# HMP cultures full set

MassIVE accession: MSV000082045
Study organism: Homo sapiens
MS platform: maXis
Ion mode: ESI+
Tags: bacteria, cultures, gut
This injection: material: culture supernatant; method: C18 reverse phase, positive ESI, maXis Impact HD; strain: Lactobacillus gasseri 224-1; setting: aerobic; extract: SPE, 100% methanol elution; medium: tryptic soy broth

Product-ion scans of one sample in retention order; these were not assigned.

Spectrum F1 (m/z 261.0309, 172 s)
m/z:
86.0473 105.0114 114.0285 120.0162 121.0193 132.0101 188.0490 216.0322 233.0498 261.0300
RA:
28 6 6 100 11 7 27 10 33 74

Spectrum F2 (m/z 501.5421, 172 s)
m/z:
86.0465 136.0042 155.0018 185.0719 213.0538 217.0256 229.0414 245.0082 383.0414 399.0081
RA:
48 45 21 56 42 22 100 26 50 30

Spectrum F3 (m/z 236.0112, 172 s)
m/z:
98.0393 102.9984 109.0457 120.0166 121.0176 166.0016 167.0050 190.0297 191.0276 217.9592
RA:
2 4 2 100 15 53 6 5 4 2

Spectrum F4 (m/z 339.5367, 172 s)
m/z:
86.0465 116.0082 156.0011 167.9941 185.0144 194.9942 212.0126 213.0161 222.9747 325.0423
RA:
18 80 6 5 24 14 100 14 9 20

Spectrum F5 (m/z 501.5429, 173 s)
m/z:
86.0470 120.0167 136.0051 185.0733 213.0524 229.0412 263.0108 360.0164 383.0412 399.0073
RA:
61 35 32 50 43 100 24 24 46 26

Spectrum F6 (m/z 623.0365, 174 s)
m/z:
211.9979 229.0413 230.0439 281.0130 308.9921 326.0480 395.0000 440.0351 606.0200 607.0195
RA:
19 100 13 18 15 7 12 13 21 6

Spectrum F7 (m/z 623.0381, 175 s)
m/z:
156.0213 211.9972 229.0414 229.9980 230.0433 281.0132 326.0464 394.9977 440.0399 606.0176
RA:
9 20 100 14 11 17 10 10 15 14

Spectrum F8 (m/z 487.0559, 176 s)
m/z:
105.0116 132.0123 188.0486 215.0331 216.0349 229.0211 245.0447 273.0259 374.0269 487.0559
RA:
11 46 63 100 19 23 25 52 49 55

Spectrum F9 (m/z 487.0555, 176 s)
m/z:
105.0117 132.0121 188.0497 215.0330 229.0200 245.0443 273.0258 374.0247 375.0293 487.0560
RA:
12 68 86 100 26 29 51 51 12 63

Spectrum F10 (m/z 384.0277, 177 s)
m/z:
86.0488 116.0076 120.0193 129.9951 152.9707 215.0339 239.0165 267.0032 338.0434 381.9937
RA:
49 12 28 15 12 41 16 100 17 15

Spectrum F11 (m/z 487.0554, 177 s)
m/z:
116.0078 132.0119 188.0497 215.0324 216.0351 245.0443 273.0265 374.0256 375.0288 487.0554
RA:
14 23 39 100 9 20 53 48 11 50

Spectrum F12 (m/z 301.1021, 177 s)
m/z:
84.0321 112.0150 129.0347 130.0185 147.0367 155.0663 238.0966 283.1026 284.0860 301.1029
RA:
55 6 43 30 29 5 7 7 6 100

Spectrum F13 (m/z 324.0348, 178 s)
m/z:
136.9997 138.0064 150.0008 151.0104 151.0455 167.0311 177.9833 179.0285 207.0101 324.0352
RA:
11 4 14 5 13 4 7 37 24 100

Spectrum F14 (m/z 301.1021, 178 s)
m/z:
84.0319 112.0158 129.0344 129.9953 130.0152 143.0014 147.0383 175.0167 283.0990 301.1025
RA:
52 10 35 8 24 7 30 24 12 100

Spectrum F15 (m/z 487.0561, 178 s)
m/z:
86.0482 116.0088 120.0170 132.0113 188.0484 215.0319 229.0426 273.0295 374.0224 487.0577
RA:
23 47 21 48 44 100 38 53 44 51

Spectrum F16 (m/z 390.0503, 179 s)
m/z:
86.0468 120.0171 132.0117 188.0499 189.0535 245.0452 273.0266 277.0198 278.0237 390.0506
RA:
7 15 31 80 10 20 42 100 14 79

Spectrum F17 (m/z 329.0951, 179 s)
m/z:
86.0476 112.0273 116.0092 158.0126 175.0314 235.9508 270.0776 302.9980 312.0791 329.0953
RA:
3 2 11 10 8 2 6 6 9 100

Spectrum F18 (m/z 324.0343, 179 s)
m/z:
120.0181 137.0000 150.0021 151.0459 164.0118 167.0354 177.9942 179.0286 207.0109 324.0357
RA:
5 13 5 9 3 3 9 37 13 100

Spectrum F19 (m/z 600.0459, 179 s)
m/z:
188.0121 215.9978 229.0419 243.9776 245.0161 263.0120 315.0163 342.9973 360.0158 361.0193
RA:
17 10 30 47 12 29 9 33 100 21

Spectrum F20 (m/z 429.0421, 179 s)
m/z:
86.0462 116.0088 129.9989 144.0071 158.0023 171.0038 227.0429 298.0313 316.0123 429.0421
RA:
27 26 27 31 45 47 55 100 48 58

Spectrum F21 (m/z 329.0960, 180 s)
m/z:
86.0468 112.0276 116.0086 158.0115 175.0306 207.9702 270.0758 302.9975 312.0800 329.0954
RA:
5 3 18 7 6 3 8 12 6 100

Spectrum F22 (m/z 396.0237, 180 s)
m/z:
154.0447 194.0211 195.0240 223.0344 236.0254 251.0156 269.0173 278.9972 350.0379 396.0240
RA:
34 35 10 100 11 10 27 60 13 32

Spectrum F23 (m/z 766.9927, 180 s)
m/z:
180.0119 195.0524 223.0343 224.0373 244.9944 251.0163 278.9986 376.0055 523.0007 524.0023
RA:
60 20 100 18 83 76 46 32 62 20

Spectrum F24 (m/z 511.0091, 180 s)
m/z:
129.9973 130.9993 227.0063 228.0098 229.0412 254.9884 255.9900 282.9699 283.9734 379.9771
RA:
42 6 69 12 19 100 16 48 5 7

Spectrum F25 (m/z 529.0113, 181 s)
m/z:
129.9972 227.0068 228.0098 229.0424 254.9886 255.9915 282.9705 283.9733 379.9772 380.9793
RA:
43 81 12 24 100 13 60 10 15 5

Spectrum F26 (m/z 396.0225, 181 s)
m/z:
139.9969 154.0439 194.0216 194.9954 223.0349 224.0372 251.0182 269.0191 278.9993 396.0216
RA:
10 35 31 8 100 19 9 31 64 21

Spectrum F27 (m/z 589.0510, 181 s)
m/z:
150.9729 151.9566 162.9674 183.9836 219.0052 229.0422 236.0250 264.0054 326.0500 327.0522
RA:
29 8 16 6 22 29 37 29 100 18

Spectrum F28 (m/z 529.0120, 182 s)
m/z:
129.9974 227.0068 228.0087 229.0428 230.0449 254.9892 255.9931 282.9705 283.9698 379.9798
RA:
47 93 13 33 5 100 15 65 8 17

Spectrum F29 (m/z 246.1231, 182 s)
m/z:
88.0228 102.0406 120.0157 129.9972 143.0029 153.9942 181.0031 202.1141 228.1264 246.1233
RA:
10 4 6 2 4 3 4 3 3 100

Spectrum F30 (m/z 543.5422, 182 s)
m/z:
86.0467 116.0095 119.9935 217.9846 229.0434 230.0499 233.0250 244.9834 261.0079 367.0240
RA:
10 100 26 6 37 7 23 7 9 6

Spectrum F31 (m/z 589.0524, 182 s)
m/z:
150.9732 162.9682 183.9830 219.0067 229.0448 236.0241 237.0235 264.0069 326.0504 327.0529
RA:
16 10 6 11 17 35 5 31 100 18

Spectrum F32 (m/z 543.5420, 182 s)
m/z:
86.0463 116.0095 119.9926 120.0161 229.0424 233.0250 234.0288 244.9858 367.0307 532.9979
RA:
10 100 30 9 38 18 9 8 12 12

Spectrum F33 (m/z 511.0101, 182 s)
m/z:
116.0089 129.9972 227.0067 228.0094 229.0439 254.9904 255.9916 282.9698 283.9802 415.9916
RA:
33 78 81 13 49 100 16 55 18 13

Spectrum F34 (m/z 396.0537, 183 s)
m/z:
84.0297 126.0236 154.0066 185.0145 212.0132 213.0188 229.0426 325.0445 353.0290 354.0293
RA:
14 19 32 26 98 16 100 27 21 14

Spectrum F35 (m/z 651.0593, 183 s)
m/z:
116.0098 129.9833 147.0010 184.0432 215.0322 226.9922 244.0109 245.0114 309.0320 408.0535
RA:
2 3 11 3 2 3 100 10 17 5

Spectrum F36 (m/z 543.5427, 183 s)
m/z:
86.0483 116.0089 117.0132 119.9928 120.0176 151.0478 207.0097 229.0438 233.0268 261.0089
RA:
8 100 6 20 8 12 10 45 33 13

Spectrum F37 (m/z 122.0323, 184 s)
m/z:
76.9929 79.0090 102.9980 105.0132 106.0174 106.9430 122.0333
RA:
2 2 3 100 11 2 17

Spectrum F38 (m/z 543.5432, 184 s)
m/z:
86.0475 116.0090 119.9922 217.0265 227.0050 229.0418 233.0260 261.0067 473.0478 532.9899
RA:
10 100 18 8 6 34 32 12 6 6

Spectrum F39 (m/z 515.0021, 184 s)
m/z:
116.0092 120.0187 229.0448 244.0128 248.9613 318.9709 414.9943 415.9820 417.0008 515.0026
RA:
7 4 5 4 4 22 4 21 4 100

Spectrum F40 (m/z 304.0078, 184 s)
m/z:
84.0328 119.0035 128.9991 170.9690 189.0508 192.0070 215.0021 229.9691 234.0333 286.0045
RA:
9 10 10 9 10 19 9 100 11 21

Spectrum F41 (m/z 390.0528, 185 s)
m/z:
120.0173 132.0124 188.0506 189.0533 245.0452 273.0276 274.0318 277.0209 278.0237 390.0514
RA:
10 31 80 9 24 35 5 100 13 72

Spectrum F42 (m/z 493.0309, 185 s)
m/z:
124.0095 194.0226 215.0335 223.0350 229.0424 269.0159 278.9998 348.0244 376.0058 377.0118
RA:
15 100 23 72 13 11 86 26 25 14

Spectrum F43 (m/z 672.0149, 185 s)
m/z:
183.0580 211.0406 229.0410 251.9411 318.9874 326.0521 346.9711 360.0217 443.9740 473.0451
RA:
67 81 52 81 59 100 43 30 38 22

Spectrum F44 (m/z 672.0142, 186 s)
m/z:
183.0587 211.0411 229.0445 251.9422 318.9883 326.0489 346.9675 360.0212 443.9715 473.0530
RA:
47 77 29 61 44 100 33 34 27 34

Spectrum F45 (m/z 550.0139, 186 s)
m/z:
86.0491 136.0054 155.0035 183.0587 215.0385 229.0416 230.0036 326.0502 337.0611 365.0479
RA:
31 19 26 21 25 29 100 14 42 38

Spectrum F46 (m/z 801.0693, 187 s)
m/z:
183.0593 229.0427 263.0125 308.0493 360.0203 361.0220 391.0482 409.0498 459.0394 638.0446
RA:
5 5 33 5 100 21 5 8 7 10

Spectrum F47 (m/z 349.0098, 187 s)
m/z:
86.0478 120.0182 121.0190 156.0226 166.0051 167.0097 208.9881 226.9830 302.9369 349.0077
RA:
14 100 7 36 68 11 4 6 6 9

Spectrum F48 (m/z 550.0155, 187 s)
m/z:
136.0062 155.0034 183.0584 200.0438 229.0426 230.0017 231.0044 337.0668 358.9844 360.0266
RA:
17 14 16 13 31 100 15 14 16 14

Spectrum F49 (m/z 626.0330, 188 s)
m/z:
177.9736 183.0588 205.9560 211.0410 229.0435 273.0026 274.0063 300.9853 326.0522 397.9936
RA:
74 53 49 55 19 100 19 48 72 62

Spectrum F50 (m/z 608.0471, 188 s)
m/z:
116.0085 183.0590 205.9797 215.0345 229.0442 250.9810 259.0323 319.0151 336.0297 364.0056
RA:
32 24 25 34 49 100 38 28 60 25

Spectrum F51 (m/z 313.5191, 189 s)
m/z:
86.0485 116.0090 159.9707 177.9729 187.9547 205.9556 255.0038 273.0034 300.9865 301.9873
RA:
17 72 13 77 13 48 12 100 62 13

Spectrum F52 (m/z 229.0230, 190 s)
m/z:
86.0485 105.0135 123.0303 159.0125 181.0057 184.0404 185.0210 212.9968 214.0061 229.0213
RA:
14 6 5 9 7 7 9 12 27 100

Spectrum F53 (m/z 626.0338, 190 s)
m/z:
177.9742 183.0596 205.9559 211.0422 273.0035 300.9857 326.0532 327.0542 397.9940 398.9986
RA:
41 40 38 60 88 60 100 17 80 17

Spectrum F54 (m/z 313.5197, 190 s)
m/z:
86.0475 116.0096 159.9719 177.9739 183.0607 187.9541 205.9554 273.0039 274.0050 300.9882
RA:
23 54 20 63 9 10 37 100 9 71

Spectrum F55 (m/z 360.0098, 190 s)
m/z:
102.9838 156.0002 167.9983 258.0268 270.0181 282.0157 300.0158 314.0263 324.0048 360.0095
RA:
26 30 28 27 47 31 67 21 22 100

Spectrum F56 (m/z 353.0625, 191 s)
m/z:
142.9996 170.8720 188.9761 252.0493 269.9885 316.0508 317.0575 324.8503 351.0457 353.0633
RA:
5 5 5 4 4 4 4 5 27 100

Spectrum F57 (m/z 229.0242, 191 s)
m/z:
85.0178 86.0476 87.0512 99.0248 110.9179 132.0328 184.0423 184.0807 214.0035 229.0239
RA:
28 100 22 31 18 93 20 31 36 58

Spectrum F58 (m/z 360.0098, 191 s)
m/z:
102.9840 156.0030 167.9987 258.0260 270.0200 282.0153 300.0164 314.0262 342.0076 360.0099
RA:
30 23 21 21 60 45 61 26 15 100

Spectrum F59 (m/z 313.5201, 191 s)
m/z:
86.0490 116.0101 117.0039 177.9758 200.0693 205.9502 273.0050 274.0092 300.9937 301.9886
RA:
47 79 19 45 27 21 100 18 47 17

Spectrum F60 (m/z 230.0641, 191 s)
m/z:
86.0484 91.0052 98.9235 99.0258 120.0238 132.0343 133.0386 134.0334 157.0896 184.0421
RA:
100 4 4 17 4 83 13 4 4 6

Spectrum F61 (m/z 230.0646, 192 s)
m/z:
86.0479 87.0508 99.0259 100.0287 132.0350 133.0367 181.0089 184.0800 185.0814 230.0623
RA:
60 2 13 2 100 13 3 6 1 8

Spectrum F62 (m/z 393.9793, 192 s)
m/z:
154.9900 157.0106 166.9886 303.9921 304.9918 315.9807 330.0021 333.9844 334.9828 393.9776
RA:
16 16 15 38 14 38 18 28 25 100

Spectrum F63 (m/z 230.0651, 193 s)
m/z:
86.0490 99.0259 129.0392 132.0332 133.0365 181.0019 184.0820 185.0799 204.9812 230.0649
RA:
79 29 5 100 12 7 13 15 6 12

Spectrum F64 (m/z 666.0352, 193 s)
m/z:
180.0133 182.0276 223.0750 251.0554 279.0374 307.0188 308.0204 360.0197 404.0292 666.0330
RA:
71 17 17 67 100 48 16 21 40 29

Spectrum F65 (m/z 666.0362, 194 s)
m/z:
180.0137 182.0282 223.0765 251.0565 279.0363 280.0403 307.0177 360.0239 404.0322 666.0348
RA:
69 23 14 48 100 20 28 16 35 25

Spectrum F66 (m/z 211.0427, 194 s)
m/z:
86.0481 98.0082 138.0577 139.9542 148.9945 153.9963 155.0948 183.0622 196.9918 211.0429
RA:
24 4 4 5 4 20 4 7 8 100

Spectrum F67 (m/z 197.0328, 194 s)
m/z:
136.0089 141.0682 152.0401 153.9917 154.9103 155.0022 169.0544 171.0635 179.0523 197.0338
RA:
5 9 8 12 6 5 19 5 8 100

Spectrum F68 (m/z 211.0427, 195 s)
m/z:
84.9104 86.0482 98.0058 114.0026 138.0557 153.9935 183.0612 193.9884 202.0042 211.0428
RA:
3 15 7 4 4 6 6 4 3 100

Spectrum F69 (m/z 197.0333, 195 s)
m/z:
98.0103 134.9918 141.0706 169.0482 169.0638 173.0055 175.9220 178.0385 182.0152 197.0331
RA:
12 5 7 10 14 6 6 6 6 100

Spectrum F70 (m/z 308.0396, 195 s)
m/z:
118.9856 122.9822 136.0054 137.0040 158.9523 164.9735 165.0567 170.9893 181.9926 306.0685
RA:
13 14 55 12 10 60 10 10 100 16

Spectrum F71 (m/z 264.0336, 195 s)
m/z:
99.0280 100.0305 102.9966 106.9933 120.0190 121.0233 148.9845 166.0044 167.0070 264.0351
RA:
11 2 3 3 100 9 2 82 16 3

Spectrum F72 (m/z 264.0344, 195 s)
m/z:
99.0280 102.9986 106.9937 120.0186 121.0219 148.9855 166.0048 167.0089 218.0512 264.0374
RA:
15 5 1 92 9 2 100 11 5 1

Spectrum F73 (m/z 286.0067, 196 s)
m/z:
127.9852 132.0429 139.9768 166.9832 191.0143 201.0333 237.9888 248.9778 283.9605 286.0081
RA:
11 13 20 13 12 12 11 12 11 100

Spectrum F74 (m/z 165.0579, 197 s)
m/z:
79.0099 82.0211 83.0141 93.0201 96.0275 107.9833 111.0563 120.0194 132.0026 138.0569
RA:
16 82 21 18 48 15 76 48 24 100

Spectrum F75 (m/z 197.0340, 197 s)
m/z:
83.0233 98.0084 100.0220 123.0265 125.0094 154.9969 162.9454 180.0100 192.9099 197.0336
RA:
5 5 3 5 5 4 5 12 4 100

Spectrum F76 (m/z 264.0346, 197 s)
m/z:
100.0285 120.0183 124.0128 135.0489 153.0297 166.0061 176.0354 200.9145 201.0423 211.9557
RA:
13 100 11 11 17 71 13 11 11 12

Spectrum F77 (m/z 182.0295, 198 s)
m/z:
80.0050 82.9736 110.9993 136.0422 137.0495 153.0606 159.8901 163.9820 168.9970 182.0300
RA:
8 8 9 12 8 12 10 8 10 100

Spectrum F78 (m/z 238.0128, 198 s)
m/z:
145.0256 151.9549 154.0041 175.9684 177.9812 189.9749 203.9889 206.0002 207.9768 238.0138
RA:
4 3 3 4 7 6 6 12 5 100

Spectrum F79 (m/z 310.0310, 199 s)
m/z:
86.0490 122.0374 137.0390 165.0217 187.9528 194.0034 231.0276 264.0467 273.0075 310.0305
RA:
10 9 10 12 10 9 8 35 8 100

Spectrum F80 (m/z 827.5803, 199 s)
m/z:
150.9760 183.0584 219.0084 236.0277 237.0144 263.0161 264.0113 360.0244 361.0255 638.0517
RA:
34 12 32 51 13 40 45 100 17 20

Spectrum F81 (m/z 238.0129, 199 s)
m/z:
150.9402 162.9829 177.9594 191.9871 199.0783 203.9895 208.0018 217.0017 222.9971 238.0139
RA:
8 8 9 8 10 12 11 11 10 100

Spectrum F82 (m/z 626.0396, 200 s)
m/z:
116.0115 183.0603 187.9544 205.9579 211.0431 229.0459 273.0078 300.9884 326.0537 397.9951
RA:
16 78 37 100 62 18 61 37 86 98

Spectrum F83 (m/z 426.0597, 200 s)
m/z:
86.0503 110.0117 184.0021 215.0352 309.0354 309.9841 310.0429 408.0568 408.9438 418.0573
RA:
22 23 12 100 30 14 16 14 10 12

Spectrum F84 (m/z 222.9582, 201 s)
m/z:
130.9825 140.8781 149.0304 149.0659 177.0804 188.8994 190.9108 208.9096 209.9145 222.9549
RA:
12 9 9 14 10 8 20 43 8 100

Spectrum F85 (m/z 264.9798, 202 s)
m/z:
99.0273 107.9755 120.0174 164.0429 186.9095 196.1029 200.0524 208.9227 229.9818 264.9794
RA:
10 9 17 8 9 9 12 13 8 100

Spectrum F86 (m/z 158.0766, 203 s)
m/z:
102.0385 112.9990 135.9041 139.9291 147.9570 158.0763
RA:
18 11 5 7 8 100

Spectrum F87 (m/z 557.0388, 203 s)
m/z:
125.9928 170.0363 244.9967 263.0161 295.0276 296.0299 360.0228 361.0251 362.0336 393.9604
RA:
4 4 4 16 44 9 100 12 3 4

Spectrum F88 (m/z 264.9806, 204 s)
m/z:
92.0042 122.0480 125.9743 152.9519 162.0560 168.9932 193.9847 222.9570 258.9603 264.9789
RA:
14 16 13 13 14 14 21 14 13 100

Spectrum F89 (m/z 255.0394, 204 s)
m/z:
138.0307 139.0042 149.0609 151.0415 151.0735 167.0615 191.0508 195.0462 196.0488 255.0365
RA:
13 18 22 11 20 12 10 100 19 31

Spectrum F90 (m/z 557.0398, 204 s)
m/z:
130.0375 199.0490 229.0428 263.0183 295.0273 296.0251 360.0243 361.0275 392.0378 555.5087
RA:
5 5 6 29 60 13 100 28 13 5

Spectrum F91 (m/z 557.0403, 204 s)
m/z:
86.0495 263.0164 264.0225 267.0460 295.0278 296.0297 360.0251 361.0258 392.0364 555.5073
RA:
3 28 5 4 67 5 100 28 6 9

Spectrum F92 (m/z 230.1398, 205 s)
m/z:
81.0330 97.0504 132.0313 134.0337 152.9828 159.9735 178.9508 181.0111 212.0395 230.1407
RA:
4 3 3 3 3 3 4 12 3 100

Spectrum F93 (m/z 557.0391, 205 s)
m/z:
187.9765 232.9850 263.0175 295.0281 296.0334 304.9151 310.8441 360.0270 361.0239 554.2341
RA:
7 7 24 42 7 6 6 100 14 7

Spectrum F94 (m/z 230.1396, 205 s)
m/z:
96.0373 114.9400 165.0845 181.0108 182.9090 187.9647 194.0694 205.0144 212.1406 230.1416
RA:
4 6 4 11 7 5 4 6 4 100

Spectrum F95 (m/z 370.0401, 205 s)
m/z:
86.0495 177.9737 183.0633 205.9585 211.0451 229.0508 230.0405 273.0079 300.9887 301.9955
RA:
15 51 12 42 18 29 11 100 40 13

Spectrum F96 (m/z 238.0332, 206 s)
m/z:
119.0245 136.0480 148.0034 170.9578 177.0452 178.0386 179.0412 190.9964 196.0013 238.0317
RA:
6 8 8 3 3 27 7 3 4 100

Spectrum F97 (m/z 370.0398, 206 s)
m/z:
105.0155 177.9764 183.0609 187.9563 205.9580 211.0459 229.0466 273.0088 274.0130 300.9856
RA:
16 86 28 18 58 18 73 100 35 37

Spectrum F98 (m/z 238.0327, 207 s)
m/z:
136.0177 136.0495 137.0465 148.0003 171.9940 178.0371 197.0464 198.9827 224.0346 238.0334
RA:
5 5 6 6 5 43 8 6 8 100

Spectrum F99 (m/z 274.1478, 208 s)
m/z:
88.0299 120.0058 149.9642 149.9857 171.9958 228.0348 229.0305 255.1508 256.1570 274.1475
RA:
11 4 4 8 4 20 5 5 4 100

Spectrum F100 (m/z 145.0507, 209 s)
m/z:
76.0048 83.0057 84.9136 86.9985 89.0119 103.0224 107.0136 122.9682 126.8939 145.0523
RA:
12 18 12 15 57 23 21 13 13 100
